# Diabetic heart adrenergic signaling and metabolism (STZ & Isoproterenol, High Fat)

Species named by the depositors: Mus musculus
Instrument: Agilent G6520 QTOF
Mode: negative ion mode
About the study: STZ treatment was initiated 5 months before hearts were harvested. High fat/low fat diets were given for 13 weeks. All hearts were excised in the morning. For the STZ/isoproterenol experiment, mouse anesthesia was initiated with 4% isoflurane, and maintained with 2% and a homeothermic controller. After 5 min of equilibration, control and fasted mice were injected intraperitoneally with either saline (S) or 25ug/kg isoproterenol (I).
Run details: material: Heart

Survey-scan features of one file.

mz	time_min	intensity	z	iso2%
938.997	21.07	9.2e2	-	-
463.272	21.11	1.1e3	-	-
314.908	21.12	1.2e3	-	-
290.904	21.12	8.8e2	-	-
283.265	21.17	1.0e3	-	-
515.287	21.17	6.4e2	-	-
423.276	21.19	7.0e2	-	-
435.286	21.21	7.8e2	-	-
489.277	21.22	1.2e3	-	-
434.296	21.22	1.1e3	-	-
398.861	21.22	8.3e2	-	-
379.915	21.22	5.7e2	-	-
255.231	21.24	8.4e2	-	-
473.273	21.24	7.5e2	-	-
325.017	21.26	7.4e2	-	-
255.233	21.27	1.1e3	-	-
313.911	21.27	7.0e2	-	-
488.285	21.29	7.3e2	-	-
316.885	21.31	6.5e2	-	-
416.268	21.31	6.1e2	-	-
1017.961	21.31	5.7e2	-	-
338.896	21.34	1.2e3	-	-
390.254	21.34	8.4e2	-	-
160.842	21.34	6.1e2	-	-
276.934	21.36	8.1e2	-	-
188.939	21.37	6.2e2	-	-
330.922	21.39	1.1e3	-	-
475.300	21.39	5.9e2	-	-
473.279	21.41	8.6e2	-	-
395.869	21.41	8.0e2	-	-
412.825	21.41	5.9e2	-	-
440.872	21.42	1.1e3	-	-
442.869	21.42	8.5e2	-	-
275.106	21.42	6.2e2	-	-
215.915	21.42	5.6e2	-	-
435.287	21.44	5.9e2	-	-
174.059	21.46	8.7e2	-	-
120.040	21.47	7.0e2	-	-
318.886	21.51	8.2e2	-	-
197.905	21.52	6.8e2	-	-
235.923	21.54	8.0e2	-	-
380.902	21.54	7.3e2	-	-
491.262	21.54	6.2e2	-	-
1010.015	21.56	6.3e2	-	-
1015.993	21.56	5.9e2	-	-
217.099	21.56	5.6e2	-	-
268.901	21.57	1.1e3	-	-
133.011	21.57	6.1e2	-	-
370.869	21.59	1.2e3	-	-
290.906	21.59	9.2e2	-	-
398.868	21.59	9.0e2	-	-
325.020	21.61	6.4e2	-	-
189.038	21.61	6.2e2	-	-
364.234	21.61	5.7e2	-	-
448.265	21.64	6.1e2	-	-
447.274	21.66	1.1e3	-	-
275.220	21.67	1.0e3	-	-
247.044	21.67	8.1e2	-	-
318.888	21.69	9.4e2	-	-
488.281	21.70	6.7e2	-	-
330.917	21.72	9.5e2	-	-
435.285	21.72	7.1e2	-	-
501.267	21.72	5.6e2	-	-
216.916	21.74	1.0e3	-	-
176.896	21.74	1.0e3	-	-
398.861	21.74	7.2e2	-	-
581.368	21.74	7.1e2	-	-
314.904	21.77	1.2e3	-	-
138.940	21.77	9.6e2	-	-
299.819	21.77	7.5e2	-	-
141.018	21.77	6.8e2	-	-
216.918	21.77	6.0e2	-	-
270.901	21.79	9.1e2	-	-
365.891	21.79	8.7e2	-	-
215.915	21.82	6.3e2	-	-
462.279	21.82	6.1e2	-	-
197.957	21.84	6.3e2	-	-
297.823	21.87	9.2e2	-	-
235.924	21.89	8.7e2	-	-
120.039	21.89	7.0e2	-	-
174.057	21.89	6.4e2	-	-
938.989	21.89	6.1e2	-	-
518.843	21.89	5.6e2	-	-
463.273	21.90	8.0e2	-	-
195.908	21.90	7.9e2	-	-
316.886	21.90	6.5e2	-	-
435.280	21.90	6.2e2	-	-
233.048	21.92	1.0e3	-	-
456.829	21.94	6.2e2	-	-
449.292	21.95	1.1e3	-	-
138.939	21.97	7.3e2	-	-
416.272	21.97	6.2e2	-	-
132.994	21.97	5.8e2	-	-
174.061	21.99	7.4e2	-	-
247.045	21.99	6.5e2	-	-
380.902	21.99	6.0e2	-	-
423.275	22.00	6.8e2	-	-
160.845	22.00	6.2e2	-	-
358.883	22.00	5.9e2	-	-
173.077	22.00	5.6e2	-	-
477.267	22.00	5.6e2	-	-
603.960	22.02	8.2e2	-	-
432.266	22.02	5.6e2	-	-
176.976	22.04	6.4e2	-	-
196.037	22.07	1.1e3	-	-
455.970	22.07	9.9e2	-	-
85.031	22.07	6.7e2	-	-
642.005	22.07	6.6e2	-	-
309.503	22.07	5.8e2	-	-
129.020	22.09	1.1e3	-	-
255.236	22.09	1.0e3	-	-
179.028	22.09	9.2e2	-	-
449.955	22.09	7.4e2	-	-
152.047	22.09	7.1e2	-	-
534.943	22.09	6.9e2	-	-
90.020	22.09	6.1e2	-	-
1010.002	22.09	6.1e2	-	-
450.302	22.09	5.8e2	-	-
411.080	22.10	1.1e3	-	-
177.041	22.10	6.1e2	-	-
473.276	22.12	7.0e2	-	-
431.116	22.12	5.6e2	-	-
528.927	22.14	6.8e2	-	-
198.906	22.14	5.8e2	-	-
395.867	22.17	9.3e2	-	-
283.265	22.17	8.4e2	-	-
477.273	22.17	6.7e2	-	-
117.019	22.17	5.6e2	-	-
290.903	22.19	9.8e2	-	-
390.253	22.19	6.9e2	-	-
358.880	22.19	6.5e2	-	-
176.047	22.20	1.0e3	-	-
434.299	22.22	6.9e2	-	-
260.921	22.24	1.0e3	-	-
209.936	22.24	8.6e2	-	-
195.905	22.24	7.0e2	-	-
216.918	22.25	6.7e2	-	-
332.914	22.29	6.3e2	-	-
199.954	22.29	6.1e2	-	-
268.902	22.30	1.2e3	-	-
247.044	22.30	6.8e2	-	-
314.907	22.32	1.2e3	-	-
138.939	22.32	9.0e2	-	-
270.896	22.32	7.7e2	-	-
534.810	22.32	6.8e2	-	-
397.866	22.34	1.1e3	-	-
273.884	22.34	1.0e3	-	-
380.905	22.34	8.3e2	-	-
216.916	22.34	5.8e2	-	-
152.986	22.35	6.3e2	-	-
1122.019	22.37	1.1e3	-	-
176.979	22.37	7.2e2	-	-
325.022	22.37	5.9e2	-	-
209.934	22.38	8.7e2	-	-
518.850	22.38	7.6e2	-	-
276.929	22.38	6.8e2	-	-
290.907	22.40	9.1e2	-	-
365.895	22.40	5.8e2	-	-
235.924	22.42	7.7e2	-	-
603.962	22.43	7.4e2	-	-
332.914	22.43	7.1e2	-	-
449.289	22.45	1.1e3	-	-
435.276	22.45	5.7e2	-	-
233.047	22.47	1.0e3	-	-
176.925	22.47	7.5e2	-	-
501.263	22.50	5.9e2	-	-
116.930	22.53	8.6e2	-	-
174.060	22.53	8.1e2	-	-
247.048	22.53	6.3e2	-	-
380.907	22.53	6.2e2	-	-
254.959	22.53	6.1e2	-	-
1112.991	22.55	1.1e3	-	-
473.281	22.58	5.7e2	-	-
174.057	22.60	6.5e2	-	-
141.018	22.60	5.9e2	-	-
380.901	22.62	8.9e2	-	-
195.910	22.62	7.0e2	-	-
137.937	22.62	6.8e2	-	-
967.000	22.62	6.2e2	-	-
176.046	22.63	1.1e3	-	-
365.892	22.65	6.2e2	-	-
412.824	22.67	7.3e2	-	-
134.970	22.67	7.1e2	-	-
177.036	22.67	5.8e2	-	-
275.107	22.67	5.7e2	-	-
195.907	22.68	6.9e2	-	-
177.041	22.70	6.3e2	-	-
1010.006	22.72	7.7e2	-	-
299.820	22.72	6.5e2	-	-
1015.984	22.72	5.8e2	-	-
138.941	22.73	7.2e2	-	-
578.818	22.75	7.3e2	-	-
216.917	22.77	6.6e2	-	-
447.274	22.78	8.1e2	-	-
534.807	22.78	7.8e2	-	-
313.909	22.78	7.3e2	-	-
197.958	22.78	6.9e2	-	-
173.076	22.78	6.2e2	-	-
379.910	22.80	6.1e2	-	-
412.828	22.82	7.2e2	-	-
314.904	22.83	1.2e3	-	-
456.831	22.83	8.7e2	-	-
439.877	22.83	8.4e2	-	-
280.904	22.83	6.4e2	-	-
290.906	22.83	5.7e2	-	-
318.883	22.85	1.1e3	-	-
226.945	22.85	6.6e2	-	-
330.917	22.87	1.0e3	-	-
148.966	22.88	1.2e3	-	-
244.954	22.88	9.8e2	-	-
247.044	22.90	7.0e2	-	-
400.907	22.92	1.1e3	-	-
316.885	22.92	8.8e2	-	-
380.907	22.95	9.3e2	-	-
358.879	22.97	7.8e2	-	-
398.865	22.98	9.6e2	-	-
463.267	22.98	6.5e2	-	-
290.902	23.00	7.8e2	-	-
439.873	23.01	6.0e2	-	-
273.885	23.03	9.5e2	-	-
276.931	23.03	7.2e2	-	-
198.906	23.03	6.2e2	-	-
177.037	23.03	6.1e2	-	-
313.907	23.05	7.7e2	-	-
235.925	23.06	8.4e2	-	-
216.915	23.08	7.4e2	-	-
197.956	23.08	6.5e2	-	-
332.914	23.11	6.7e2	-	-
395.868	23.13	1.0e3	-	-
938.994	23.13	9.6e2	-	-
434.296	23.13	7.4e2	-	-
276.935	23.15	8.8e2	-	-
503.277	23.15	5.8e2	-	-
313.911	23.16	1.0e3	-	-
378.996	23.16	5.9e2	-	-
316.881	23.20	9.2e2	-	-
475.844	23.20	6.4e2	-	-
254.905	23.21	6.8e2	-	-
518.847	23.25	8.7e2	-	-
456.835	23.25	8.5e2	1	-
365.890	23.26	7.5e2	-	-
316.888	23.28	7.5e2	-	-
463.274	23.28	7.2e2	-	-
283.264	23.30	7.9e2	-	-
297.827	23.30	6.6e2	-	-
120.040	23.31	6.6e2	-	-
270.907	23.31	6.4e2	-	-
299.818	23.31	6.2e2	-	-
332.915	23.33	6.9e2	-	-
477.268	23.33	6.0e2	-	-
275.104	23.33	5.7e2	-	-
297.823	23.35	8.3e2	-	-
197.961	23.35	7.3e2	-	-
255.233	23.36	1.0e3	-	-
358.887	23.36	6.6e2	-	-
195.907	23.38	6.1e2	-	-
268.902	23.40	1.0e3	-	-
1015.994	23.43	6.0e2	-	-
318.886	23.45	1.2e3	-	-
116.930	23.45	9.7e2	-	-
290.907	23.45	8.3e2	-	-
176.922	23.48	9.7e2	-	-
235.925	23.48	5.9e2	-	-
134.969	23.50	5.9e2	-	-
1112.993	23.51	1.1e3	-	-
316.884	23.51	8.3e2	-	-
398.863	23.53	1.1e3	-	-
138.940	23.53	9.9e2	-	-
983.997	23.55	1.1e3	-	-
456.830	23.55	9.5e2	1	-
233.044	23.56	1.2e3	-	-
534.809	23.56	1.1e3	-	-
441.873	23.56	6.6e2	-	-
332.913	23.56	6.0e2	-	-
447.274	23.58	9.0e2	-	-
230.917	23.60	1.1e3	-	-
98.953	23.60	7.5e2	-	-
275.108	23.60	6.3e2	-	-
372.969	23.60	6.2e2	-	-
290.904	23.61	8.3e2	-	-
439.876	23.61	7.1e2	-	-
247.045	23.61	6.4e2	-	-
518.849	23.64	8.1e2	-	-
176.923	23.66	1.1e3	-	-
270.898	23.68	7.6e2	-	-
275.220	23.68	5.7e2	-	-
276.934	23.69	1.1e3	-	-
412.825	23.69	7.9e2	-	-
197.038	23.69	6.6e2	-	-
967.004	23.69	5.9e2	-	-
476.836	23.69	5.7e2	-	-
448.005	23.71	1.2e3	-	-
343.996	23.73	8.9e2	-	-
358.882	23.74	9.2e2	-	-
195.907	23.74	6.5e2	-	-
475.838	23.74	6.5e2	-	-
235.923	23.76	7.7e2	-	-
174.059	23.78	8.8e2	-	-
152.941	23.78	5.8e2	-	-
176.977	23.78	5.7e2	-	-
283.264	23.79	9.3e2	-	-
959.972	23.79	7.9e2	-	-
578.814	23.81	7.5e2	-	-
514.948	23.81	6.0e2	-	-
603.960	23.83	8.2e2	-	-
188.939	23.83	7.6e2	-	-
360.971	23.83	6.4e2	-	-
447.272	23.83	5.9e2	-	-
430.836	23.83	5.9e2	-	-
344.001	23.86	8.5e2	-	-
255.234	23.88	1.1e3	-	-
318.887	23.88	1.1e3	-	-
273.883	23.88	1.0e3	-	-
176.921	23.89	9.7e2	-	-
276.931	23.91	1.1e3	-	-
280.904	23.91	6.0e2	-	-
120.037	23.99	5.7e2	-	-
518.846	24.01	8.9e2	-	-
316.879	24.01	7.7e2	-	-
141.017	24.01	6.7e2	-	-
476.841	24.01	5.8e2	-	-
134.972	24.03	7.9e2	-	-
461.275	24.03	7.0e2	-	-
177.039	24.03	5.6e2	-	-
330.923	24.04	9.1e2	-	-
191.021	24.04	8.1e2	-	-
983.999	24.08	1.1e3	-	-
345.005	24.08	8.8e2	-	-
500.839	24.08	8.6e2	-	-
247.049	24.08	6.8e2	-	-
297.823	24.09	7.4e2	-	-
959.974	24.11	6.3e2	-	-
313.909	24.13	1.0e3	-	-
332.914	24.13	6.3e2	-	-
1017.958	24.13	5.8e2	-	-
428.838	24.13	5.7e2	-	-
268.902	24.14	1.1e3	-	-
439.874	24.14	6.9e2	-	-
233.047	24.18	1.1e3	-	-
441.870	24.18	6.4e2	-	-
380.904	24.24	1.1e3	-	-
475.843	24.26	7.6e2	-	-
216.916	24.26	7.2e2	-	-
518.850	24.26	6.9e2	-	-
195.909	24.26	5.8e2	-	-
247.047	24.28	7.4e2	-	-
365.888	24.28	7.3e2	-	-
603.956	24.28	6.6e2	-	-
463.267	24.28	5.7e2	-	-
138.940	24.29	8.8e2	-	-
332.910	24.29	6.7e2	-	-
578.819	24.29	6.3e2	-	-
294.893	24.32	1.1e3	-	-
316.883	24.32	9.1e2	-	-
280.903	24.32	7.7e2	-	-
439.880	24.34	6.9e2	-	-
235.920	24.34	5.6e2	-	-
313.908	24.36	9.3e2	-	-
461.269	24.36	7.9e2	-	-
500.840	24.36	7.8e2	-	-
503.275	24.36	5.6e2	-	-
176.927	24.44	9.1e2	-	-
208.073	24.44	5.7e2	-	-
461.275	24.46	8.7e2	-	-
233.047	24.49	1.2e3	-	-
959.979	24.49	5.8e2	-	-
120.038	24.51	6.2e2	-	-
177.041	24.51	5.9e2	-	-
116.930	24.54	9.1e2	-	-
394.859	24.54	6.3e2	-	-
134.972	24.54	5.6e2	-	-
270.895	24.56	7.8e2	-	-
235.924	24.56	5.9e2	-	-
254.908	24.56	5.7e2	-	-
215.915	24.56	5.7e2	-	-
959.971	24.56	5.6e2	-	-
247.051	24.57	6.0e2	-	-
366.891	24.59	1.2e3	-	-
828.990	24.59	8.5e2	-	-
173.076	24.61	6.4e2	-	-
280.903	24.61	6.0e2	-	-
176.925	24.62	1.1e3	-	-
503.275	24.62	6.0e2	-	-
534.810	24.64	1.1e3	-	-
290.903	24.64	7.0e2	-	-
176.976	24.66	6.2e2	-	-
514.946	24.66	6.1e2	-	-
134.896	24.67	8.1e2	-	-
518.847	24.67	8.0e2	-	-
332.917	24.67	7.7e2	-	-
198.906	24.67	6.0e2	-	-
273.884	24.69	1.0e3	-	-
254.960	24.69	7.1e2	-	-
255.233	24.72	1.1e3	-	-
939.004	24.72	6.5e2	-	-
442.868	24.74	7.8e2	-	-
289.910	24.76	9.7e2	-	-
247.047	24.76	7.5e2	-	-
132.933	24.76	5.6e2	-	-
134.972	24.77	6.1e2	-	-
